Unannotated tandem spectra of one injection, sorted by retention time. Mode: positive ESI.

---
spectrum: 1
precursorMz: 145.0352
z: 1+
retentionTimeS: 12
masses: [122.0194, 84.9600, 121.9663, 128.0192, 102.9705, 97.0078, 126.9557, 100.1120, 100.0244]
heights: [100, 76, 23, 13, 10, 8, 7, 3, 2]

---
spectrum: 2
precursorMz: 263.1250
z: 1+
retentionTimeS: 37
masses: [204.0769, 263.1249, 221.1047, 99.0442, 72.0735]
heights: [100, 47, 8, 8, 7]

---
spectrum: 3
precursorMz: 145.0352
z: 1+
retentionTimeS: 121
masses: [122.0193, 84.9599, 121.9663, 102.9703, 86.0965, 97.0079, 104.0090, 120.9809, 62.9295]
heights: [100, 66, 18, 10, 9, 9, 3, 3, 2]

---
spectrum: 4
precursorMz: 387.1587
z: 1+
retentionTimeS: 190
masses: [180.1019, 181.1054, 166.0867, 305.1847, 126.0914, 245.1680, 262.0753, 290.1096, 146.9666, 177.1214, 126.8271, 165.9447]
heights: [100, 11, 11, 5, 4, 4, 4, 4, 3, 3, 3, 2]

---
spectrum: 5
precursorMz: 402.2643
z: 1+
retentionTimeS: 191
masses: [402.2628, 384.2535, 338.1029, 361.1989, 268.1415, 60.0628, 90.8848, 101.9215, 101.9146, 62.9929]
heights: [100, 12, 5, 4, 3, 3, 2, 2, 2, 2]

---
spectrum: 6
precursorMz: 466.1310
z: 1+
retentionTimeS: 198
masses: [361.1452, 343.1329, 254.0710, 379.1549, 101.0029, 281.0104, 441.1211, 81.0701, 79.8824, 65.9726, 53.9173]
heights: [100, 24, 24, 18, 12, 12, 12, 11, 11, 10, 9]

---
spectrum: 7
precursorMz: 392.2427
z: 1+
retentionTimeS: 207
masses: [251.1796, 310.2162, 328.2268, 392.2474, 356.2231, 374.2348, 145.1012, 253.1950, 100.0394, 119.0858, 171.1176, 297.1842, 286.2166, 314.2127]
heights: [100, 87, 80, 67, 58, 52, 44, 41, 40, 36, 35, 27, 26, 24]

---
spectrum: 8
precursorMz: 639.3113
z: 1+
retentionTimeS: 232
masses: [345.1552, 224.0660, 212.0659, 389.1450, 514.2287, 470.2396, 639.3173, 346.1593, 390.1510, 515.2314, 225.0697, 337.1508]
heights: [100, 76, 57, 46, 39, 19, 9, 8, 6, 6, 5, 5]

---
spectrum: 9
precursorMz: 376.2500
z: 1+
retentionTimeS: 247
masses: [376.2549, 159.1168, 95.0855, 105.0695, 359.2211, 210.1795, 119.0859, 110.9000, 181.9732, 107.0860, 55.9806]
heights: [100, 13, 10, 9, 8, 8, 7, 7, 7, 7, 6]

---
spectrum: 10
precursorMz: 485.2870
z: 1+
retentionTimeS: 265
masses: [485.2821, 107.0856, 397.3094, 415.3205, 95.0855, 361.1747, 145.1013, 133.1015, 121.1012, 180.1023, 105.0699, 413.3049, 379.3011, 109.1014]
heights: [100, 16, 15, 15, 15, 14, 14, 13, 13, 13, 11, 11, 11, 10]

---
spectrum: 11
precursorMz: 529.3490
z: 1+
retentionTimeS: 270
masses: [529.3539, 361.2351, 445.2915, 147.1178]
heights: [100, 12, 5, 3]

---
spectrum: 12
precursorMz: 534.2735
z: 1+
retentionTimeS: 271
masses: [511.2576, 447.2423, 429.2322, 465.2518, 362.2340, 493.2500, 411.2213, 448.2434, 534.2732, 483.2690, 512.2646, 412.2798, 344.2228, 215.8386]
heights: [100, 86, 52, 50, 39, 36, 27, 9, 7, 7, 6, 5, 5, 5]

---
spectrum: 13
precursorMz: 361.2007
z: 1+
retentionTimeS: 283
masses: [361.1985, 221.1328, 133.1012, 121.1017, 297.1673, 81.0703, 95.0860, 93.0698, 223.1507, 251.1766, 83.0857, 157.1019, 109.1015, 69.0705]
heights: [100, 11, 11, 10, 9, 8, 8, 8, 7, 7, 6, 6, 6, 6]

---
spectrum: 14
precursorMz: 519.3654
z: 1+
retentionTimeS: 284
masses: [519.3711, 202.0807, 109.1011, 102.1196, 105.0697, 67.0771]
heights: [100, 9, 6, 6, 6, 5]

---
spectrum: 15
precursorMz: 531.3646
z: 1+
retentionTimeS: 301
masses: [531.3702, 463.2342, 137.0595, 514.4744, 469.3393]
heights: [100, 4, 4, 3, 3]

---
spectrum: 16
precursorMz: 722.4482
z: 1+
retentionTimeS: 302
masses: [180.1020, 430.2700, 305.1848, 431.2700, 168.1017, 391.0114, 288.2033, 129.8638, 92.0779, 138.0919, 63.0949]
heights: [100, 40, 29, 4, 4, 3, 3, 3, 3, 3, 2]

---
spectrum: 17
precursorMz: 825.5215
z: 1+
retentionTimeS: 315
masses: [435.2482, 413.2666, 436.2517]
heights: [100, 17, 12]

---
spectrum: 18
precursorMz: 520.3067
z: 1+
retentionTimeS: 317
masses: [520.3053, 501.3596, 502.3591, 91.9104, 61.9525]
heights: [100, 5, 4, 3, 2]

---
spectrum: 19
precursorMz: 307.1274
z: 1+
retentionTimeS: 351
masses: [307.1278, 159.0393, 83.0858, 225.1623]
heights: [100, 53, 2, 2]

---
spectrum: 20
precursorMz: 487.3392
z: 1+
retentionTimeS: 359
masses: [487.3441, 165.0920, 469.3279, 132.1025, 86.0967, 95.0856, 91.9108, 107.8504]
heights: [100, 4, 4, 4, 4, 4, 3, 3]

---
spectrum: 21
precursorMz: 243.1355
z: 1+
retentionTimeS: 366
masses: [243.1361, 132.1306]
heights: [100, 6]

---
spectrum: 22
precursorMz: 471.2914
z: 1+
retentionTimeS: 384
masses: [471.2896, 429.2881, 109.1014, 91.9112, 359.2429, 123.1173, 98.0370]
heights: [100, 8, 5, 5, 4, 4, 4]

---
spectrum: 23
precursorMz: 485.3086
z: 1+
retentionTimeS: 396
masses: [485.3060, 358.4421, 204.1040, 83.0885, 128.9288]
heights: [100, 3, 3, 2, 2]

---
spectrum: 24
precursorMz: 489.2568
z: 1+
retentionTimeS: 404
masses: [421.2688, 90.9767, 489.2574, 422.2732, 82.9453, 69.0701, 487.6817, 80.9483, 95.0855, 273.8271, 109.1010, 229.1295, 149.1336, 71.0708]
heights: [100, 29, 18, 12, 7, 4, 4, 4, 4, 3, 3, 3, 3, 3]

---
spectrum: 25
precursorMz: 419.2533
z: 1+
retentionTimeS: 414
masses: [419.2537, 165.0547, 171.0680]
heights: [100, 38, 7]

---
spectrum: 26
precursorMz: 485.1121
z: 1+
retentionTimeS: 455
masses: [485.1129, 321.2777, 211.1639, 64.9781]
heights: [100, 8, 5, 5]

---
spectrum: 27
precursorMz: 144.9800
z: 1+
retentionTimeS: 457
masses: [121.9662, 62.9295, 103.9556, 144.9822]
heights: [100, 18, 12, 6]

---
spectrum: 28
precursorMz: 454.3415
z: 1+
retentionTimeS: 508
masses: [454.3418, 172.0496, 305.2809, 213.0889]
heights: [100, 13, 9, 3]

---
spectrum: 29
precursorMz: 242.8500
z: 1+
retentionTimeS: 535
masses: [184.8890, 167.5605, 100.2032, 64.6058, 64.3860, 60.5106, 60.3908, 52.5177]
heights: [100, 6, 5, 5, 5, 5, 4, 4]

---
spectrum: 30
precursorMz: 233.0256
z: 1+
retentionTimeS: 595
masses: [104.0083, 87.9770, 147.0146, 91.9112, 105.0039, 192.9012, 64.9629]
heights: [100, 42, 30, 12, 9, 7, 6]

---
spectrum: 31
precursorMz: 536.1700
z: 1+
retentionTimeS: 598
masses: [299.0614, 167.0555, 91.0574, 149.0450, 73.0472, 300.0617, 281.0510, 344.9761, 195.9708, 415.0366, 239.0957, 359.0294, 225.0421, 223.0641]
heights: [100, 42, 21, 19, 13, 12, 11, 11, 9, 9, 8, 7, 6, 6]

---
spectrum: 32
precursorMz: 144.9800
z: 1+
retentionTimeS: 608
masses: [121.9663, 62.9295, 103.9557, 144.9823]
heights: [100, 19, 13, 6]

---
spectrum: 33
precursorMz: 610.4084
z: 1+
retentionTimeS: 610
masses: [569.3804, 457.2588, 570.3881, 287.7639, 424.8173, 530.8096, 271.9139, 310.9115, 177.2188, 300.2904, 217.1616, 258.9425]
heights: [100, 19, 14, 4, 4, 4, 4, 4, 3, 3, 3, 3]

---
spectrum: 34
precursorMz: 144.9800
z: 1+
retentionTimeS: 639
masses: [121.9662, 62.9295, 103.9556, 144.9822]
heights: [100, 19, 13, 6]

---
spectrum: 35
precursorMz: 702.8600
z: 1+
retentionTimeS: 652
masses: [226.9516, 158.9644, 90.9767, 362.9284, 412.1371, 83.8957]
heights: [100, 60, 53, 7, 5, 4]

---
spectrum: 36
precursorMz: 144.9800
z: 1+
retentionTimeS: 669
masses: [121.9662, 62.9295, 103.9556, 144.9822]
heights: [100, 19, 13, 7]

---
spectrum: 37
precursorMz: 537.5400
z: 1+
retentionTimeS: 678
masses: [282.2782, 281.2948, 299.3040, 318.2272, 168.1646]
heights: [100, 22, 16, 4, 4]

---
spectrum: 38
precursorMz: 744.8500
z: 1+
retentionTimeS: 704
masses: [200.9525, 64.9778, 336.9274, 90.9770, 226.9530, 299.2689, 78.9778, 300.1109, 102.0564, 56.0439]
heights: [100, 48, 21, 5, 4, 4, 4, 3, 3, 2]

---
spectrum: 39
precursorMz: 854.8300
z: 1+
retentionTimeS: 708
masses: [174.9532, 200.9517, 310.9272, 90.9768, 64.9779, 378.9159, 242.9402, 158.9643, 226.9521, 446.9029, 277.8073, 468.3791, 64.0861, 820.6514]
heights: [100, 39, 29, 29, 28, 24, 24, 22, 12, 7, 6, 6, 6, 6]

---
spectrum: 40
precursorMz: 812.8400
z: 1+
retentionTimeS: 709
masses: [200.9524, 64.9779, 336.9274, 90.9771, 348.0891, 84.9243, 126.0025, 119.0782, 61.9785]
heights: [100, 46, 21, 8, 5, 5, 4, 4, 4]

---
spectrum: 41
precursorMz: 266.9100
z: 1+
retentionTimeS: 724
masses: [220.9053, 202.8959, 192.9114, 220.8838, 243.8992, 174.9000, 210.9210, 238.9174, 84.9599, 248.8995, 203.8383, 202.8746, 119.0100, 168.1646]
heights: [100, 25, 22, 21, 20, 9, 7, 7, 7, 6, 5, 5, 5, 5]

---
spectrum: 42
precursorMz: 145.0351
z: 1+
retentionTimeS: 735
masses: [122.0193, 121.9662, 84.9599, 62.9295, 97.0077, 103.9557, 102.9702, 104.0087, 145.0357, 78.9973]
heights: [100, 55, 26, 10, 8, 7, 4, 3, 2, 2]

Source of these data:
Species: Rattus norvegicus
MS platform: Q Exactive
Preparation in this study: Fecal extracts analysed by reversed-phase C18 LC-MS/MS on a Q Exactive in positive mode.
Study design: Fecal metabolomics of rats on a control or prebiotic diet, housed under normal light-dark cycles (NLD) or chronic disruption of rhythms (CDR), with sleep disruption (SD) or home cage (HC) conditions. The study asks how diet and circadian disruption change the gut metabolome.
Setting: chronic disruption of rhythms
Material: feces
Treatment: prebiotic diet
Study: ONR Primary - Rat - fecal
